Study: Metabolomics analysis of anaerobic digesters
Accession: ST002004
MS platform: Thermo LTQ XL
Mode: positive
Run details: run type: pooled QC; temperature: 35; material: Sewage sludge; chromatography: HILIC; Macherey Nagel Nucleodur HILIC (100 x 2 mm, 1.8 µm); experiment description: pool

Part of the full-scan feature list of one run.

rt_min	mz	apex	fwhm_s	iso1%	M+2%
15.43	436.945	1.3e4	34	-	-
15.44	180.978	1.6e5	74	-	-
15.44	219.012	1.2e4	7	-	-
15.44	496.956	1.2e4	25	-	-
15.44	218.029	1.0e4	12	-	-
15.46	307.488	1.8e4	16	-	-
15.46	158.001	1.5e4	15	-	-
15.46	124.086	1.1e4	44	-	-
15.46	98.965	8.3e3	22	-	-
15.47	81.987	5.1e4	26	-	-
15.47	150.094	1.3e4	18	-	-
15.49	104.992	3.4e4	36	-	-
15.49	196.954	1.1e4	8	-	-
15.49	243.287	9.2e3	11	-	-
15.50	268.098	1.2e4	4	-	-
15.50	193.143	9.3e3	14	-	-
15.52	260.957	8.2e3	12	-	-
15.52	162.989	7.9e3	10	-	-
15.53	356.939	9.0e3	19	-	-
15.53	217.104	7.7e3	12	-	-
15.55	143.994	9.9e3	6	-	-
15.55	194.614	8.3e3	28	-	-
15.56	118.086	1.7e4	4	-	-
15.56	191.022	1.2e4	35	-	-
15.56	420.279	1.1e4	16	-	-
15.58	104.107	1.8e4	13	-	-
15.58	81.520	1.1e4	45	-	-
15.58	207.159	8.9e3	5	-	-
15.58	262.042	8.0e3	11	-	-
15.59	185.021	1.1e4	8	-	-
15.59	274.274	9.7e3	16	-	-
15.61	100.112	9.8e3	12	-	-
15.61	139.998	8.8e3	12	-	-
15.61	155.154	8.0e3	5	-	-
15.62	164.106	7.2e4	15	-	-
15.62	124.095	1.1e4	7	-	-
15.62	568.332	1.0e4	14	-	-
15.62	503.377	9.3e3	9	-	-
15.64	222.004	4.0e4	58	-	-
15.64	98.975	3.0e4	9	-	-
